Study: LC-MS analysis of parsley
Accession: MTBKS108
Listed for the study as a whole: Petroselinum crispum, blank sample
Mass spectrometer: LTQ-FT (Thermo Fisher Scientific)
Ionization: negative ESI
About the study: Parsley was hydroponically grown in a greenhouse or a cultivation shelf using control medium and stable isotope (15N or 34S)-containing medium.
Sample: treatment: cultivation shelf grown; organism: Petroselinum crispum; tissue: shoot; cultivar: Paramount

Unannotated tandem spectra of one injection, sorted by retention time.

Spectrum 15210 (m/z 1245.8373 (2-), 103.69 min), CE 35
1226.3768 100,
1228.1434 82,
1127.6180 69,
1227.5146 52

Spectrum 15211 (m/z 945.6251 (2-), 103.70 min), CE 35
881.9911 100,
927.6562 33,
851.6800 22,
845.4741 17,
915.1058 16,
910.7361 12,
823.6591 11,
1310.9725 10,
928.3074 10,
901.7803 9

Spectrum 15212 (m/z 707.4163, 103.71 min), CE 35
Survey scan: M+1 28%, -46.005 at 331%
689.6893 100,
648.7675 62,
639.7702 49,
688.4662 47,
633.3418 41,
618.8307 38,
661.5988 35,
579.5946 33,
561.6409 31,
391.4005 31

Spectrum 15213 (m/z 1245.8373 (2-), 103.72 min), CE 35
1196.9144 100,
564.6213 54,
1203.0609 34,
589.2644 30,
1147.3237 19,
645.7034 15

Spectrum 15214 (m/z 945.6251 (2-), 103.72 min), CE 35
881.0478 100,
607.0821 11,
927.3443 8,
886.3779 7,
900.7667 5,
891.6917 5,
907.0391 5,
928.0709 4,
643.1271 3,
760.2613 2

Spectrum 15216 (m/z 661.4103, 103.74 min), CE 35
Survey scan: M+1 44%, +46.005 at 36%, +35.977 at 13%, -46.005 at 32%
615.3028 100,
597.3752 73,
433.1862 49,
579.5635 37,
539.2598 36,
557.4349 27,
643.3237 25,
617.2288 14,
406.8862 12,
275.0233 11

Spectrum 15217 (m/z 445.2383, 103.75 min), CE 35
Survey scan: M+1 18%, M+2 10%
381.0826 100,
407.3768 9,
400.4570 8,
401.3456 7,
413.3860 5,
387.4182 5,
365.2365 4,
313.1494 3,
399.0949 3,
389.4237 3

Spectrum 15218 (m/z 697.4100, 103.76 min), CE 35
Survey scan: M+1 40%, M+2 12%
297.1178 100,
385.1189 58,
665.4775 31,
282.1481 17,
311.0409 11,
309.1998 11,
269.0765 9,
637.3509 7,
353.1812 6,
281.1589 5

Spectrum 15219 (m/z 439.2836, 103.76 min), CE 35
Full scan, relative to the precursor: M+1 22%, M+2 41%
421.4306 100,
393.1486 16,
403.2363 14,
395.4022 12,
411.4572 11,
349.1028 9,
408.7160 9,
430.4958 8,
338.3849 7,
394.3521 7

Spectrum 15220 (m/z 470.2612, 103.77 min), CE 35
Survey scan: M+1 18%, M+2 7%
427.4371 100,
409.3493 31,
452.4566 26,
453.5211 24,
425.2885 9,
325.3879 7,
399.4245 7,
341.1341 6,
426.1873 5,
387.3465 5

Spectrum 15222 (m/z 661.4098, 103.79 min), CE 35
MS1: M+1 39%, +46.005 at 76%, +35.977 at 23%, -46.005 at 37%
615.4724 100,
597.6620 76,
643.6552 48,
539.4084 45,
433.4166 30,
617.3699 23,
625.8800 18,
599.5289 15,
247.0978 13,
628.3774 11

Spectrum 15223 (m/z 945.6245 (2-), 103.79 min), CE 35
882.1131 100,
928.6385 20,
902.7469 18,
613.5198 15,
903.8157 12,
862.6725 8,
913.5522 8,
653.2180 7,
900.5574 6,
823.7540 5

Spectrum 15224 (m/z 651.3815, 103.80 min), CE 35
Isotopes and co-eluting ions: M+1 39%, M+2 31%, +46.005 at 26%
597.3693 100,
615.3727 31,
607.2883 23,
389.2637 16,
633.5478 15,
592.2684 14,
588.7372 13,
591.4653 13,
632.6723 11,
619.0952 8

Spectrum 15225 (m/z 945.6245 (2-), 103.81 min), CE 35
881.0695 100,
927.6603 3,
887.0198 2,
901.0087 2,
788.3491 1,
623.4050 1,
925.1898 1

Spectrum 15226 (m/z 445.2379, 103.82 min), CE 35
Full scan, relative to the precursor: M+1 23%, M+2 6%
381.1545 100,
401.4751 7,
427.4805 6,
382.1645 5,
373.2363 4,
333.3959 3,
262.2674 3,
327.2708 3,
383.4261 3,
433.0082 2

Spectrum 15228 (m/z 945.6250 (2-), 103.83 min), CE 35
881.1044 100,
927.4688 5,
898.9494 4,
899.9471 4,
891.8974 3,
909.5599 3,
925.3409 3,
900.9268 2,
890.2690 1

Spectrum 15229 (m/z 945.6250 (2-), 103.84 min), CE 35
882.1097 100,
881.3246 68,
928.6987 48,
928.0059 28,
901.7259 27,
890.3165 17,
815.1127 16,
558.4308 10,
889.0368 10,
598.4926 8

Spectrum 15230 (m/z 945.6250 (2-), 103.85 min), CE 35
928.4270 100,
929.7392 75,
883.2846 46,
900.6505 42,
911.5601 32,
597.4075 27,
873.4515 26,
616.0637 24,
903.8300 18,
764.4328 15

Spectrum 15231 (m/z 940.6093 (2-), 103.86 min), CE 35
923.9592 100,
921.8348 55,
551.4002 41,
837.2215 32,
552.0593 26,
783.8340 23,
877.3321 19,
739.8267 18,
776.8284 17,
289.1754 15

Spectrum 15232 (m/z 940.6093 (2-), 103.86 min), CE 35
904.5881 100,
922.5808 92,
923.5760 71,
778.4405 68,
758.6580 65,
623.4569 59,
907.7891 41,
498.4871 39,
770.5253 27,
583.5238 22

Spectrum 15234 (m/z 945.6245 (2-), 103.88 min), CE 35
882.0725 100,
928.1903 18,
947.1953 16,
896.5616 6,
916.1827 5,
901.8624 5,
867.8160 4,
560.4741 4,
893.1373 4,
887.2620 3

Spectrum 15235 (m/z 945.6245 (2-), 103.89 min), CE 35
905.6454 100,
633.5651 86,
908.5765 84,
826.5837 78,
928.6490 55,
902.3130 49,
652.3676 45,
678.4648 42,
546.4587 34,
870.7899 29

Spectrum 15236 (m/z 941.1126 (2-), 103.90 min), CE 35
924.5151 100,
923.3500 54,
878.9103 31,
908.5101 21,
893.6040 20,
876.9438 18,
790.5214 17,
867.5518 17,
905.5204 16,
858.8471 16

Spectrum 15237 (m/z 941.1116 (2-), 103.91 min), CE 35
923.8846 100,
908.6260 92,
922.8646 76,
926.9371 56,
610.7540 55,
710.0963 44,
780.8739 43,
540.3668 43,
626.8288 38,
626.2134 30

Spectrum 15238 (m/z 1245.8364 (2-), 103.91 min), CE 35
874.7189 100,
898.4324 93,
1124.9541 37,
989.2966 30

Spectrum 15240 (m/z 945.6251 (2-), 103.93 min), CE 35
928.6714 100,
385.2772 79,
835.3879 77,
929.9089 75,
892.7278 63,
397.1537 42,
754.5499 41,
882.1613 37,
733.5690 25,
869.0646 23

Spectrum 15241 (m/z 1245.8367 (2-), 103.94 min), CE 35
542.4845 100,
1182.8767 68,
712.7812 62,
635.2533 50,
1111.5267 40,
489.0518 36,
1186.2675 32

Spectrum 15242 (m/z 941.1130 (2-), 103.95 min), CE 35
789.4891 100,
923.4639 82,
837.1608 49,
841.9942 47,
926.7292 38,
821.8425 26,
601.6431 26,
681.7440 24,
907.9538 20,
905.5235 17

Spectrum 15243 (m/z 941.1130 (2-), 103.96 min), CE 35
924.0803 100,
924.8987 37,
897.2659 22,
670.5532 16,
880.3056 14,
695.6624 9,
905.2524 7,
553.5247 6,
837.1133 6,
833.3708 6

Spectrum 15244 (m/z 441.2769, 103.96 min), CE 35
407.3060 100,
425.2826 85,
399.2077 79,
399.8250 66,
398.0169 63,
383.1938 48,
353.4326 43,
377.2911 43,
382.3431 42,
429.1139 39

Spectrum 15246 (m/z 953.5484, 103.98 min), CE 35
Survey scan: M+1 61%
918.8207 100,
626.0956 68,
879.6914 68,
935.8486 46,
888.8082 43,
497.5717 40,
709.5462 38,
549.2836 27,
464.5186 26,
909.0336 20

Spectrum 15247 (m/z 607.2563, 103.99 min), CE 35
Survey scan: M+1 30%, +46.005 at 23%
575.3659 100,
531.3505 55,
487.4159 50,
563.2592 31,
519.4034 25,
574.7438 21,
589.4843 8,
530.7270 5,
579.2331 4,
545.1602 4

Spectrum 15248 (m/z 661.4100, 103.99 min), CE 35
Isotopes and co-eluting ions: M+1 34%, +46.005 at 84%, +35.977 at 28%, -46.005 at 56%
615.1269 100,
629.1083 95,
643.4645 76,
557.3591 71,
597.2537 66,
433.3492 55,
393.4055 34,
646.6384 33,
625.6957 24,
579.7618 22

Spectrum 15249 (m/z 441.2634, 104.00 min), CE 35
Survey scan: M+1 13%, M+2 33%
407.1779 100,
357.2210 82,
387.1862 64,
428.2968 57,
299.0968 49,
353.2634 43,
289.1866 39,
415.9101 38,
388.6699 34,
341.1031 33

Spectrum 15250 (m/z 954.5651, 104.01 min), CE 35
483.5186 100,
938.0665 61,
809.5959 48,
939.1328 45,
529.6454 38,
936.7366 30,
865.8787 28,
702.3754 23,
815.5314 20,
699.6750 17

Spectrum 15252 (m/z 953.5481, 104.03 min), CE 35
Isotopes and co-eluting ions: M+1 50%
907.4338 100,
936.9611 73,
749.8148 61,
703.4900 56,
953.5379 53,
622.2887 47,
839.4904 31,
699.3474 28,
915.8986 23,
417.1141 17

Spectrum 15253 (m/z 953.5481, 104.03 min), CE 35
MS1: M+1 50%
700.0578 100,
907.0917 57,
546.1969 45,
874.1238 44,
357.3866 33,
515.6838 28,
910.6151 26,
572.9088 22,
313.3238 19,
934.1437 18

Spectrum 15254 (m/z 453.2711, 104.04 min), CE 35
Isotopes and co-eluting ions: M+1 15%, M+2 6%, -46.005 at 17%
407.3390 100,
435.1114 5

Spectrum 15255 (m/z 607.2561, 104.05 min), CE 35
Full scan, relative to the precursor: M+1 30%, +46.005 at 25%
575.1803 100,
531.4080 63,
487.4010 59,
563.5690 27,
519.4116 24,
562.9034 10,
545.5156 10,
534.3058 8,
589.3355 4,
549.4642 4

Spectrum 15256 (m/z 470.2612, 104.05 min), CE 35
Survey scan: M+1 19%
426.3146 100,
451.4006 47,
456.4231 36,
452.3270 29,
425.4350 10,
407.7497 9,
382.3051 8,
381.3662 7,
441.8186 5,
369.2321 4

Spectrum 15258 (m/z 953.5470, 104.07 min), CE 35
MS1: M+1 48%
744.7098 100,
935.6922 86,
916.8546 76,
836.8281 67,
890.7822 64,
934.4510 52,
908.7354 49,
815.4466 44,
663.6821 43,
573.5175 39

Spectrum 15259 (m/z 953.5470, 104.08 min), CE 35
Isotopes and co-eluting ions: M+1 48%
727.4367 100,
892.8386 92,
908.4260 83,
699.5146 81,
935.3857 73,
639.6061 70,
782.0719 68,
919.9337 56,
623.5803 55,
918.4173 46

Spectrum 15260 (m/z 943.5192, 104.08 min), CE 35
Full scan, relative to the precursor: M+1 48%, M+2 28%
397.2515 100,
907.4001 81,
657.2470 63,
379.1692 53,
675.2175 35,
629.2077 33,
277.3456 32,
647.3997 30,
415.2895 18,
924.5051 14

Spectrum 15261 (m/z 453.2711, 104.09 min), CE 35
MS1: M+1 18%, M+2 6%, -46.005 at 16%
407.3284 100,
435.1407 4

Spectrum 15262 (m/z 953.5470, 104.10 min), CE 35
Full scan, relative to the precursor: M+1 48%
939.0327 100,
927.1965 54,
936.3123 50,
918.8126 36,
919.8261 31,
922.0652 31,
575.2917 26,
879.4974 24,
684.5054 23,
700.7640 23

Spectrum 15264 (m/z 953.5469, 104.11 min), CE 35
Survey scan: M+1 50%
938.2251 100,
926.2276 73,
911.0345 42,
699.8764 38,
937.4365 37,
912.0800 36,
628.4592 29,
573.0524 29,
690.6627 26,
766.9006 26

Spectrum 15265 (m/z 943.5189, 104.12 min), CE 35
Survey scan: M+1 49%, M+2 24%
907.3994 100,
397.2554 93,
657.2549 92,
629.1406 55,
379.2164 45,
647.3285 43,
675.2093 41,
277.3145 33,
415.3195 29,
924.5963 14

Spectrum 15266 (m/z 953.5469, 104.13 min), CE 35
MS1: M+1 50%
835.5695 100,
908.9867 97,
939.2134 72,
521.6506 62,
937.8315 45,
882.8616 44,
907.2366 44,
922.5823 43,
743.6513 42,
816.1336 37

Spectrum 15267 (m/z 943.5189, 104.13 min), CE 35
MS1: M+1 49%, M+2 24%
907.2075 100,
397.2484 76,
379.1642 46,
629.1270 41,
657.1539 39,
277.1957 36,
675.1456 33,
908.3098 33,
647.2426 32,
415.2842 17

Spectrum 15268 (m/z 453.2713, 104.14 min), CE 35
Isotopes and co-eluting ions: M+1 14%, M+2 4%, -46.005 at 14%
407.4009 100,
435.0226 4

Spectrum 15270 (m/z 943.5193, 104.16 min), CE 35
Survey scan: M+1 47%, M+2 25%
907.3213 100,
397.2377 92,
657.1495 86,
379.1478 78,
629.1795 53,
675.2825 51,
415.3279 49,
647.1814 34,
277.3145 30,
924.5300 25

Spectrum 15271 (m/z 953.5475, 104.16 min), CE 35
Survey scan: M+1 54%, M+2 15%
937.0374 100,
701.2747 56,
923.7707 44,
940.7696 40,
496.8887 38,
501.2488 37,
939.1804 36,
872.9540 20,
690.3017 18,
646.2604 16

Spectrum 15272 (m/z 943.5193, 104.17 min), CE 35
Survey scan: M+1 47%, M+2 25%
397.2203 100,
907.2468 69,
379.1477 69,
657.1631 50,
647.2323 43,
629.1196 32,
675.2513 31,
908.1343 28,
277.2383 24,
415.2145 15

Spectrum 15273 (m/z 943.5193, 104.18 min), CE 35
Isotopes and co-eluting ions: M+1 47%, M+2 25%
397.2529 100,
881.1021 95,
379.0943 89,
908.2883 76,
657.1999 57,
907.3004 45,
277.2928 40,
629.2712 36,
658.3608 35,
398.1474 34

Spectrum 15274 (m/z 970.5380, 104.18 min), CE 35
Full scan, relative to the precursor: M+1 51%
907.8076 100,
886.2984 59,
951.1822 58,
934.4947 52,
602.5492 48,
951.7900 44,
925.4076 38,
893.9002 33,
924.0995 29,
831.8958 28

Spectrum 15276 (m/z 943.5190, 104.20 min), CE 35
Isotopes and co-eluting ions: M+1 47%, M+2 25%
397.1862 100,
907.2133 73,
379.1001 69,
657.1168 54,
277.2789 41,
629.3958 34,
647.1525 34,
415.1733 32,
908.2989 26,
675.1546 26

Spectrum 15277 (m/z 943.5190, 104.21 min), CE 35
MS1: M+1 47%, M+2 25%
397.2028 100,
881.0312 65,
379.0834 61,
908.2836 61,
629.2766 46,
657.2139 45,
658.1998 43,
277.3340 35,
398.2542 26,
907.1984 25

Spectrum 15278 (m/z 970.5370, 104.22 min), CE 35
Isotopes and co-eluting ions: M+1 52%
952.6658 100,
772.0379 84,
925.0549 77,
692.6124 60,
953.4863 54,
430.0067 39,
507.3876 29,
924.3159 27,
639.5905 23,
816.6141 23

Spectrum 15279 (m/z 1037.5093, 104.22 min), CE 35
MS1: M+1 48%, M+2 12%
882.9645 100,
1008.0994 46,
1017.1000 39

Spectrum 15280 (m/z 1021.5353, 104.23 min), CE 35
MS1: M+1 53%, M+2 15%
789.4241 100,
1019.4058 41,
978.1251 30,
923.4045 19

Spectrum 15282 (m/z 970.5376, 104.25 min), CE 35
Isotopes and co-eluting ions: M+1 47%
926.0610 100,
952.6968 92,
639.3364 69,
951.5891 60,
924.3746 38,
824.9346 34,
287.3095 32,
953.9920 27,
663.3479 22,
700.4421 21

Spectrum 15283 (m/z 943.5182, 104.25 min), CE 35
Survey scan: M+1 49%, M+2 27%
397.1650 100,
379.1653 56,
880.9393 52,
398.1420 44,
908.1738 38,
277.2482 31,
657.3753 31,
907.3344 29,
380.2042 27,
676.2154 22

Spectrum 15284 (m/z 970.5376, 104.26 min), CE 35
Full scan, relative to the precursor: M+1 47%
925.6277 100,
953.5430 40,
939.7280 31,
651.5051 28,
909.4639 16,
660.3355 12,
897.4515 10,
870.4484 10,
797.7772 9,
661.3023 8

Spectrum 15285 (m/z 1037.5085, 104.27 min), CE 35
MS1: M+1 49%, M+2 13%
725.6677 100,
1019.7090 95,
430.3773 49,
883.8140 47,
778.9519 39,
955.0195 37,
1005.4089 31,
804.6274 28

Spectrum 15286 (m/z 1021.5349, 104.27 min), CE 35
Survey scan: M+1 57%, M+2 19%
976.6741 100,
909.7726 43,
954.7323 33,
763.7013 28,
742.9226 24,
1002.4369 20,
985.7593 14,
614.1857 13

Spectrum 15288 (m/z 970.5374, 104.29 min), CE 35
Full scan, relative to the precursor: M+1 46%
952.9073 100,
953.6409 40,
825.6220 29,
641.3149 25,
629.4992 22,
492.4850 20,
690.5444 16,
685.4749 13,
883.2823 11,
909.8550 9

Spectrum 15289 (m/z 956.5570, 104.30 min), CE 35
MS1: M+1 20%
626.3869 100,
675.6591 41,
913.6688 25,
806.6460 22,
399.4218 21,
939.4038 16,
583.2200 15,
912.4352 13,
612.3134 6

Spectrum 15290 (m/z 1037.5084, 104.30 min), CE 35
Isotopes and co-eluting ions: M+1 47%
994.8668 100,
976.5316 91,
1019.9471 34,
899.8014 29,
408.7027 23,
987.6582 17

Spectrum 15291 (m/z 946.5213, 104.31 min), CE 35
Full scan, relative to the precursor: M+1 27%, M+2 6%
397.2706 100,
379.1826 58,
657.3423 52,
675.2184 49,
907.1646 40,
881.9657 34,
629.2244 29,
398.2198 24,
277.2894 22,
658.3939 21

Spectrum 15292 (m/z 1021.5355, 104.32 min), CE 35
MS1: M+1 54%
920.5245 100,
728.3955 100,
331.0461 85,
707.5867 69,
977.7469 69,
802.8250 52,
913.2787 40

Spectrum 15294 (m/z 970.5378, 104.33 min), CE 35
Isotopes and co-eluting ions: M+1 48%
821.5137 100,
953.7846 100,
952.7563 100,
815.7059 61,
894.8339 60,
665.5671 60,
379.1086 47,
925.3308 44,
788.7259 42,
939.4411 41

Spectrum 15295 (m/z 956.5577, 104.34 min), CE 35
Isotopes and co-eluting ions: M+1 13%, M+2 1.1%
626.4050 100,
808.2290 55,
912.2056 45,
909.1732 32,
503.2975 31,
798.4258 25,
701.6870 25,
912.8665 24,
598.8259 24,
379.9419 18

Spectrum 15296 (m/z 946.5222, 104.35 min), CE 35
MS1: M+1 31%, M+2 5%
397.1010 100,
882.0137 72,
379.2466 68,
629.3881 51,
398.2782 42,
657.1974 38,
277.2651 34,
907.2287 25,
658.1212 24,
415.1182 24

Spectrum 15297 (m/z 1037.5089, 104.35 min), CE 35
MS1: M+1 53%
771.8075 100,
996.5261 89,
910.2538 70,
711.2123 46,
994.7017 40

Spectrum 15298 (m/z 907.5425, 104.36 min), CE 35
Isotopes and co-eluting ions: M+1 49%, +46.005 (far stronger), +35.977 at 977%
629.1296 100,
379.1758 68,
397.0076 60,
656.9091 51,
646.9825 23,
415.2054 20,
846.8582 16,
319.2767 16,
862.5809 12,
657.6331 10

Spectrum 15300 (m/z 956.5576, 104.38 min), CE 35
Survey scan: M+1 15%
626.3814 100,
911.5896 97,
905.0153 57,
939.7466 39,
937.8821 37,
678.5985 29,
789.5080 28,
935.9206 27,
872.5292 21,
929.0713 14

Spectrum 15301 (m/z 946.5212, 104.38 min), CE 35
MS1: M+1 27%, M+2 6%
397.1960 100,
379.1599 62,
657.1797 53,
277.2807 44,
398.1055 36,
380.2308 32,
629.0771 32,
675.1277 29,
647.1758 29,
908.3544 27

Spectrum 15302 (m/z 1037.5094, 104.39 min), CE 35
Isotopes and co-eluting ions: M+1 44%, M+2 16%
996.5852 100,
1006.7411 98,
518.3914 63,
1020.1133 46,
750.0782 37

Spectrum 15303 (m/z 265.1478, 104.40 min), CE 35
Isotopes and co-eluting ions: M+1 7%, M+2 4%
238.1111 100,
79.8736 83,
247.2203 71,
170.1539 52,
164.0853 23,
221.0145 22,
100.9324 19,
203.2385 17,
179.1463 15

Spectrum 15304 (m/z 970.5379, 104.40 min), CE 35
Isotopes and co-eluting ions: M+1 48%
701.9571 100,
954.4084 95,
902.0134 63,
724.7775 44,
955.0580 38,
820.7349 38,
926.9323 36,
675.3482 31,
884.8223 25,
936.1390 22

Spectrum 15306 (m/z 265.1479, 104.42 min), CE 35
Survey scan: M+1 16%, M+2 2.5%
96.8567 100

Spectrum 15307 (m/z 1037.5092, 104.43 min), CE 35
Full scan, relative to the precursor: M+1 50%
809.5916 100,
497.6023 75,
995.6064 58,
979.5884 51,
1020.0747 47,
994.8057 40,
505.6805 34

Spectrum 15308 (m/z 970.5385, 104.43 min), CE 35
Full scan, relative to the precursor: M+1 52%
954.7717 100,
926.5139 61,
816.5884 39,
550.7750 33,
787.9052 29,
704.4814 24,
953.5296 23,
825.1224 23,
859.8875 23,
915.2265 22

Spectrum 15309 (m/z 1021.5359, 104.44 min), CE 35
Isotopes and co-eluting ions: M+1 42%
523.8439 100,
579.2275 92,
1004.1548 87,
962.9454 77,
521.8721 72,
663.7474 58,
626.2167 31,
986.6099 14,
762.6649 13

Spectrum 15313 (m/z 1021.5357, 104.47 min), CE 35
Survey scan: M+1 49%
579.4083 100,
1004.9041 84,
847.9434 73,
802.1134 63,
619.3340 43,
979.0975 35,
854.1731 29,
917.9546 27,
634.3173 23,
683.3119 19

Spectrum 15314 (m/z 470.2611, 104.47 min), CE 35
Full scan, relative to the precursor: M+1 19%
426.2819 100,
451.3296 34,
425.3379 33,
452.5176 28,
455.2369 10,
442.4659 7,
453.4168 7,
435.3740 6,
397.7200 5,
411.4229 5

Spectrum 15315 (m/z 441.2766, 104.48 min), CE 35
424.3542 100,
387.3147 71,
407.1552 37,
339.0668 28,
382.9808 28,
437.3661 18,
149.1092 17,
415.4510 16,
369.0542 14,
271.2183 14

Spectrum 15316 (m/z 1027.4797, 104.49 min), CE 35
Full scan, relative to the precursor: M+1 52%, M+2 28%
962.9980 100,
773.1375 44,
981.2935 39,
930.5450 38,
984.0203 37,
1011.0088 26,
977.4768 26,
670.9737 19,
1008.6611 13,
982.2324 12

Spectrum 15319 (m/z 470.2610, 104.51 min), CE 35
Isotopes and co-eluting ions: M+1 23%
426.2580 100,
452.3022 37,
451.4117 36,
351.3839 6,
231.9962 6,
453.5308 6,
341.3275 6,
409.6506 5,
396.3156 5,
439.3372 5

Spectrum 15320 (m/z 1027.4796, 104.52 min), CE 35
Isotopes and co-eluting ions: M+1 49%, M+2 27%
963.0878 100,
981.5688 81,
1010.3746 73,
982.5211 43,
969.8909 39,
983.5017 29,
479.8146 21,
1009.1326 20,
995.3436 10,
786.5739 9

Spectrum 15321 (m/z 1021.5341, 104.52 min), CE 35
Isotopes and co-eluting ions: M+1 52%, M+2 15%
1001.6493 100,
936.9814 90,
787.7979 71,
1004.5098 69,
873.4857 65,
503.4719 65,
978.0173 56,
747.5874 43,
940.7051 40,
753.3794 39

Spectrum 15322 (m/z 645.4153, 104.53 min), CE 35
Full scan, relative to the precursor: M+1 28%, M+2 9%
581.1378 100,
601.5330 23,
599.3981 13,
277.2906 11,
569.3010 10,
533.9561 10,
293.2333 8,
571.1988 7,
311.2556 6,
541.5952 6

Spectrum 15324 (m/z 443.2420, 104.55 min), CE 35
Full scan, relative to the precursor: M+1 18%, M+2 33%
407.4185 100,
399.2553 94,
387.3243 67,
425.4058 30,
337.9707 21,
353.2248 21,
424.4778 19,
389.3446 15,
385.0909 13,
406.4565 12

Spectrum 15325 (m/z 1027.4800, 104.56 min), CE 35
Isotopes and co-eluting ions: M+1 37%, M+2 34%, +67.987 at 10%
963.0876 100,
769.2389 63,
1010.0316 50,
1009.0803 37,
984.1451 32,
940.8146 17,
944.1149 14,
927.2213 14,
982.7271 9,
981.7651 8

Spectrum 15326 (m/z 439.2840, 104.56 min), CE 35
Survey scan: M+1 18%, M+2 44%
421.3567 100,
393.2728 52,
395.4169 41,
403.0954 21,
401.3674 19,
377.7264 18,
349.3209 17,
394.3535 16,
351.1170 12,
217.2096 9

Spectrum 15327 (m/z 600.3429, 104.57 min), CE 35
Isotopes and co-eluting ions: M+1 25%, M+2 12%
582.5261 100,
581.5200 85,
572.2533 20,
556.5920 20,
547.0024 19,
584.3868 17,
545.0392 15,
564.2631 13,
525.5168 12,
554.3274 11

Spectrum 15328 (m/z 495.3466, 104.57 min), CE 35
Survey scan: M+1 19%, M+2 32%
431.0854 100,
477.5781 36,
476.7898 13,
409.4543 6,
459.4506 6,
451.5513 5,
479.2622 5,
433.5020 4,
480.2505 4,
449.4889 4

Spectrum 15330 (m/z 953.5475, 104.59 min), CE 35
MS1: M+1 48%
907.3769 100,
629.1813 29,
906.7615 20,
657.1588 19,
912.0251 16,
806.6675 12,
869.5443 11,
934.7584 10,
647.0861 10,
935.5962 8

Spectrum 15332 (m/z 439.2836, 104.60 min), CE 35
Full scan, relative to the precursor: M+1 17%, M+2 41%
421.3318 100,
395.3112 56,
380.9084 25,
375.1186 24,
387.2270 16,
349.0571 16,
353.2279 13,
366.2968 8,
397.6853 8,
412.1542 6

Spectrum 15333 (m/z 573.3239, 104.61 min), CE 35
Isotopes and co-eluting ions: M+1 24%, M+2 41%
519.4301 100,
520.0388 3,
529.5967 2,
555.2289 2,
528.9687 2,
536.2520 1

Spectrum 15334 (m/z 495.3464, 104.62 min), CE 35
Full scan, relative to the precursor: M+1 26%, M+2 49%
431.0656 100,
477.3792 19,
480.4350 11,
479.4691 11,
437.4065 7,
476.7593 5,
435.3152 4,
255.2775 3,
449.4852 3,
478.6900 3

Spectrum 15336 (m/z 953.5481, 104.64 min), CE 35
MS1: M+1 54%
907.1147 100,
938.0650 26,
657.2986 20,
884.8220 14,
916.7015 14,
893.2743 14,
692.6545 13,
508.3552 12,
397.3229 9,
567.8713 9

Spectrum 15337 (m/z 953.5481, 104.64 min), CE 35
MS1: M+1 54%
937.9988 100,
907.8787 82,
936.0794 69,
907.0442 67,
852.5374 40,
701.8904 39,
908.6409 37,
552.5720 35,
910.6736 32,
850.7143 30

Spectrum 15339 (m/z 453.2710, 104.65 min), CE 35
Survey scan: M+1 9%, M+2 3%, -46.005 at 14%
407.3250 100,
434.9802 3

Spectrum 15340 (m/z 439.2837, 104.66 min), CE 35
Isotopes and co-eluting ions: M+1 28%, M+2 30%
377.3640 100,
394.8878 81,
395.8281 69,
401.1897 50,
202.9887 49,
409.4315 39,
375.2274 33,
229.1192 25,
285.0692 24,
283.7819 24

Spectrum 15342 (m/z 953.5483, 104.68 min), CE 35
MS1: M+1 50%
907.2932 100,
629.3414 67,
906.5803 67,
935.2122 66,
926.0198 52,
935.8391 45,
625.9823 34,
924.6305 30,
470.7286 29,
921.2363 28

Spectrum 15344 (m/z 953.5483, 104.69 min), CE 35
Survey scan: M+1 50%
907.2794 100,
699.6910 96,
908.2444 87,
938.1147 50,
938.8077 31,
909.8591 24,
880.1886 24,
629.5024 21,
910.8093 20,
474.4161 18

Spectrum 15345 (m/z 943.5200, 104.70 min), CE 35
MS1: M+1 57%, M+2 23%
397.2170 100,
657.0527 67,
379.2474 57,
907.1403 47,
675.2436 37,
415.2450 33,
629.0970 26,
647.2662 18,
924.8162 12,
305.0699 9

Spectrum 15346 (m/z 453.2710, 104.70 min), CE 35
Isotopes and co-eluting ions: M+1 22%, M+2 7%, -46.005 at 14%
407.3350 100,
435.2223 6

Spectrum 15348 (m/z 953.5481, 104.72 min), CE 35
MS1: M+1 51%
907.4737 100,
909.8388 49,
845.3121 28,
935.7018 24,
908.3152 19,
908.9300 18,
918.0396 16,
405.6595 14,
436.1649 12,
606.4980 11

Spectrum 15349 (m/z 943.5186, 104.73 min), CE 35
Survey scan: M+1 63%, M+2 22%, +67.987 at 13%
397.1492 100,
907.3707 56,
657.1620 52,
379.1511 35,
675.2631 33,
629.2242 33,
277.1858 27,
896.7681 16,
647.1229 14,
924.6614 13

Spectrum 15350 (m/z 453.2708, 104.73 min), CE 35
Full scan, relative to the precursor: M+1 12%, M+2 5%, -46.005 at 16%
407.3349 100,
435.3555 3,
434.6994 2

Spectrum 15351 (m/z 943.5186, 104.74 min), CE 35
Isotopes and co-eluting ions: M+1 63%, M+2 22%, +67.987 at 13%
397.2698 100,
926.9329 51,
415.3515 47,
379.1293 46,
907.2690 43,
908.1738 38,
657.1148 35,
925.4633 33,
658.2729 28,
675.2938 27

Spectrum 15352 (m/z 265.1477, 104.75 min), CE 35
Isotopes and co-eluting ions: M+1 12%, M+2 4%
97.9552 100,
79.9138 19,
247.9979 11,
224.1603 9,
246.1363 6,
233.8950 3,
200.1987 3,
222.9100 3,
238.1442 2,
177.8721 2

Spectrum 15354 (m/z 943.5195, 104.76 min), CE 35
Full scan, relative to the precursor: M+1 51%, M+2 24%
379.1949 100,
397.1677 75,
629.0011 67,
925.7411 42,
675.2081 40,
907.2065 35,
277.2362 30,
924.7271 29,
539.7751 17,
889.2186 17

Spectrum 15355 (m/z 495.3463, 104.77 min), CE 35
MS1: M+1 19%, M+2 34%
431.1040 100,
477.3867 16,
480.3937 6,
451.3745 5,
479.3482 5,
476.3804 5,
478.3671 4,
459.4539 3,
449.1767 3,
311.3150 3

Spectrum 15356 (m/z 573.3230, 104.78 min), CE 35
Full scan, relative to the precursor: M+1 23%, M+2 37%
519.5267 100,
555.3818 5,
529.2006 3,
554.6962 1,
499.4627 1,
269.0836 1

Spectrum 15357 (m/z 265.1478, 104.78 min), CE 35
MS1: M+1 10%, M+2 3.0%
96.8554 100,
97.8623 2
